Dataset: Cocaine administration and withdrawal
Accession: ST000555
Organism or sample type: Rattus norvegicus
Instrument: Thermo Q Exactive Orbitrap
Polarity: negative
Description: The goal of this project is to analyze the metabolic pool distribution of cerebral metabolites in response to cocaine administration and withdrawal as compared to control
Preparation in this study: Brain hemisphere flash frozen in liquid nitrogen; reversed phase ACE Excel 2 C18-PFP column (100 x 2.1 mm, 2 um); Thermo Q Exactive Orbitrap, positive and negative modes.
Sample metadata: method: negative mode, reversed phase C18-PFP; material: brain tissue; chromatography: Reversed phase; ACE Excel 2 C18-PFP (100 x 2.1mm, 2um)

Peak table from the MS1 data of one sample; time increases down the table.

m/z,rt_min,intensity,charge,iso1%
793.5,6.15,5.9e3,-,-
907.4,6.15,5.7e3,-,-
798.1,6.16,4.4e4,-,-
877.4,6.16,4.2e4,-,-
726.7,6.16,3.0e4,-,-
936.1,6.16,1.9e4,1,65
451.6,6.16,1.6e4,-,-
758.5,6.16,8.7e3,-,-
443.4,6.16,8.5e3,-,-
622.9,6.16,8.5e3,-,-
973.7,6.16,7.4e3,-,-
638.5,6.16,7.3e3,-,-
639.4,6.16,6.6e3,-,-
591.6,6.16,6.4e3,-,-
372.2,6.16,6.3e3,-,-
810.7,6.17,3.2e4,1,54
883.4,6.17,1.6e4,-,-
892.1,6.17,1.2e4,-,-
770.5,6.17,1.0e4,-,-
762.8,6.17,1.0e4,-,-
775.6,6.17,9.1e3,-,-
681.9,6.17,8.8e3,-,-
584.3,6.17,8.3e3,-,-
967.8,6.17,8.2e3,-,-
970.3,6.17,7.9e3,-,-
618.1,6.17,7.8e3,-,-
570.1,6.17,7.4e3,-,-
585.3,6.17,7.1e3,-,-
466.6,6.17,7.0e3,-,-
946.7,6.17,6.5e3,-,-
977.3,6.17,6.5e3,-,-
956.9,6.17,5.1e4,-,-
836.6,6.17,1.8e4,-,-
583.5,6.17,9.5e3,-,-
400.7,6.17,8.6e3,-,-
906.1,6.17,7.2e3,-,-
828.9,6.17,7.2e3,-,-
721.6,6.17,6.8e3,-,-
679.9,6.17,6.8e3,-,-
934.9,6.17,6.3e3,-,-
698.6,6.17,6.3e3,-,-
287.3,6.18,4.1e4,1,28
810.1,6.18,3.3e4,-,-
421.5,6.18,2.1e4,-,-
367.7,6.18,1.9e4,-,-
143.1,6.18,1.4e4,-,-
924.1,6.18,1.1e4,-,-
843.4,6.18,1.1e4,-,-
643.0,6.18,1.1e4,1,49
343.4,6.18,8.9e3,-,-
839.8,6.18,7.8e3,1,75
300.5,6.18,7.4e3,-,-
853.3,6.18,7.1e3,-,-
637.8,6.18,6.9e3,-,-
684.6,6.18,6.5e3,-,-
376.4,6.18,6.4e3,-,-
308.4,6.18,6.3e3,-,-
966.9,6.18,6.0e3,-,-
417.3,6.19,4.7e4,1,34
809.9,6.19,2.6e4,-,-
799.1,6.19,2.0e4,1,53
931.7,6.19,2.0e4,-,-
319.3,6.19,1.9e4,1,34
952.2,6.19,1.8e4,-,-
311.2,6.19,1.6e4,1,24
465.5,6.19,1.3e4,-,-
939.2,6.19,1.1e4,-,-
809.0,6.19,1.1e4,-,-
909.3,6.19,1.1e4,-,-
709.5,6.19,8.6e3,-,-
354.7,6.19,7.4e3,-,-
369.4,6.19,1.9e4,1,39
798.3,6.19,1.9e4,-,-
774.6,6.19,1.1e4,-,-
562.6,6.19,1.0e4,-,-
634.2,6.19,9.2e3,-,-
693.5,6.19,8.4e3,-,-
399.3,6.19,7.1e3,-,-
754.6,6.19,6.1e3,-,-
812.7,6.19,5.8e3,-,-
302.3,6.19,5.8e3,-,-
890.2,6.20,3.6e4,-,-
727.7,6.20,2.1e4,-,-
904.3,6.20,2.1e4,1,43
553.6,6.20,1.5e4,-,-
856.6,6.20,9.9e3,-,-
942.0,6.20,9.0e3,-,-
694.5,6.20,8.2e3,-,-
322.3,6.20,8.1e3,-,-
667.5,6.20,7.9e3,1,60
988.0,6.20,7.7e3,-,-
677.2,6.20,7.6e3,-,-
998.5,6.20,7.4e3,-,-
360.5,6.20,7.2e3,-,-
766.8,6.20,6.3e3,-,-
842.0,6.20,6.1e3,-,-
377.3,6.20,6.0e3,-,-
956.3,6.21,3.1e4,-,-
797.6,6.21,1.8e4,-,-
826.7,6.21,1.6e4,-,-
729.8,6.21,1.4e4,-,-
537.6,6.21,1.1e4,-,-
893.3,6.21,1.1e4,-,-
981.0,6.21,1.1e4,-,-
881.5,6.21,9.9e3,-,-
774.4,6.21,9.7e3,-,-
637.4,6.21,7.7e3,-,-
749.7,6.21,7.2e3,-,-
448.4,6.21,6.5e3,-,-
503.5,6.21,6.4e3,-,-
219.2,6.21,5.9e3,-,-
857.6,6.22,2.9e4,-,-
790.0,6.22,2.5e4,-,-
821.2,6.22,2.1e4,-,-
914.5,6.22,2.1e4,1,73
738.5,6.22,2.0e4,1,57
899.3,6.22,1.7e4,1,74
441.3,6.22,1.7e4,-,-
911.3,6.22,1.5e4,1,77
882.5,6.22,1.5e4,-,-
936.9,6.22,1.2e4,-,-
730.5,6.22,1.1e4,-,-
578.7,6.22,1.0e4,-,-
866.0,6.22,1.0e4,1,60
945.3,6.22,1.0e4,-,-
731.3,6.22,9.7e3,-,-
807.5,6.22,9.2e3,-,-
986.7,6.22,7.6e3,-,-
665.3,6.22,7.4e3,-,-
765.6,6.22,6.6e3,-,-
784.8,6.22,6.5e3,-,-
406.4,6.22,6.2e3,-,-
806.5,6.22,6.0e3,-,-
744.4,6.22,5.9e3,-,-
811.1,6.22,3.5e4,-,-
878.4,6.22,2.1e4,1,46
712.6,6.22,2.0e4,-,-
978.2,6.22,2.0e4,-,-
425.4,6.22,1.6e4,1,34
938.2,6.22,1.3e4,-,-
792.0,6.22,1.3e4,-,-
942.9,6.22,1.2e4,-,-
928.1,6.22,1.1e4,-,-
389.4,6.22,7.8e3,-,-
794.1,6.22,7.3e3,-,-
844.3,6.22,6.3e3,-,-
228.4,6.22,6.1e3,-,-
703.7,6.22,5.8e3,-,-
896.0,6.23,4.2e4,-,-
901.7,6.23,3.1e4,-,-
536.6,6.23,2.7e4,-,-
953.0,6.23,1.9e4,-,-
900.7,6.23,1.8e4,-,-
894.2,6.23,1.6e4,-,-
910.2,6.23,1.2e4,-,-
992.9,6.23,8.5e3,-,-
989.1,6.23,7.7e3,-,-
666.5,6.23,7.5e3,-,-
968.5,6.23,7.4e3,-,-
964.6,6.23,7.0e3,-,-
830.6,6.23,7.0e3,-,-
375.2,6.23,6.1e3,-,-
957.9,6.24,2.3e4,1,70
926.6,6.24,1.3e4,-,-
974.4,6.24,1.2e4,-,-
871.6,6.24,1.0e4,-,-
946.1,6.24,9.6e3,-,-
796.3,6.24,9.6e3,-,-
937.8,6.24,8.6e3,-,-
973.0,6.24,8.1e3,-,-
751.7,6.24,6.2e3,-,-
776.1,6.24,6.0e3,-,-
583.9,6.24,5.9e3,-,-
479.4,6.24,5.7e3,-,-
978.9,6.24,4.1e4,1,53
821.8,6.24,3.0e4,1,57
354.3,6.24,2.3e4,-,-
953.9,6.24,2.1e4,-,-
328.8,6.24,2.0e4,-,-
891.3,6.24,1.6e4,-,-
969.4,6.24,1.6e4,-,-
339.4,6.24,1.3e4,-,-
730.2,6.24,1.2e4,-,-
771.0,6.24,1.2e4,1,57
805.8,6.24,1.2e4,-,-
752.7,6.24,1.2e4,-,-
906.6,6.24,1.2e4,1,73
825.9,6.24,1.1e4,-,-
835.6,6.24,9.8e3,-,-
962.2,6.24,9.5e3,-,-
878.1,6.24,9.3e3,-,-
961.2,6.24,9.0e3,-,-
791.4,6.24,8.5e3,-,-
921.3,6.24,6.9e3,1,76
685.7,6.24,6.5e3,-,-
619.7,6.24,5.9e3,-,-
398.0,6.25,3.0e4,-,-
858.6,6.25,2.2e4,-,-
989.8,6.25,1.3e4,1,47
932.6,6.25,1.3e4,1,81
981.9,6.25,1.2e4,1,61
856.1,6.25,1.2e4,-,-
975.9,6.25,1.1e4,1,70
911.5,6.25,1.0e4,-,-
799.5,6.25,9.8e3,1,61
975.0,6.25,9.7e3,-,-
995.8,6.25,8.9e3,1,76
999.7,6.25,8.6e3,-,-
929.7,6.25,7.5e3,-,-
816.6,6.25,6.4e3,-,-
632.0,6.25,5.8e3,-,-
372.8,6.26,3.0e4,1,30
992.5,6.26,9.9e3,-,-
971.1,6.26,8.5e3,-,-
748.7,6.26,8.1e3,-,-
919.0,6.26,8.0e3,-,-
949.2,6.26,8.0e3,-,-
955.7,6.26,7.8e3,-,-
242.9,6.26,7.0e3,-,-
990.4,6.26,6.3e3,-,-
840.3,6.26,6.3e3,-,-
778.5,6.26,5.8e3,1,40
372.0,6.27,1.3e4,-,-
712.2,6.27,1.3e4,-,-
880.5,6.27,6.6e3,-,-
782.9,6.27,6.6e3,1,48
939.2,6.27,6.1e3,-,-
765.0,6.27,5.8e3,-,-
356.7,6.28,3.0e4,-,-
484.7,6.28,2.5e4,-,-
272.8,6.28,1.7e4,-,-
185.0,6.28,1.6e4,-,-
824.7,6.28,1.4e4,-,-
506.9,6.28,1.4e4,-,-
286.9,6.28,1.2e4,-,-
167.0,6.28,1.1e4,-,-
590.7,6.28,1.0e4,-,-
188.9,6.28,9.8e3,-,-
264.8,6.28,9.5e3,-,-
468.9,6.28,6.9e3,-,-
498.6,6.28,5.7e3,-,-
400.9,6.28,4.5e4,1,8
334.8,6.28,2.0e4,1,9
250.8,6.28,2.0e4,1,10
370.7,6.28,1.3e4,-,-
389.8,6.28,1.0e4,-,-
348.6,6.28,9.6e3,-,-
612.9,6.28,9.0e3,-,-
946.6,6.28,6.4e3,-,-
524.8,6.28,6.0e3,-,-
440.5,6.29,2.5e4,-,-
144.9,6.29,1.8e4,-,-
228.9,6.29,1.7e4,-,-
440.7,6.31,1.5e4,-,-
436.9,6.31,6.9e3,-,-
522.2,6.31,6.5e3,-,-
417.0,6.31,6.1e3,-,-
101.0,6.32,1.4e4,-,-
334.1,6.32,6.7e3,-,-
279.2,7.45,1.1e4,1,31
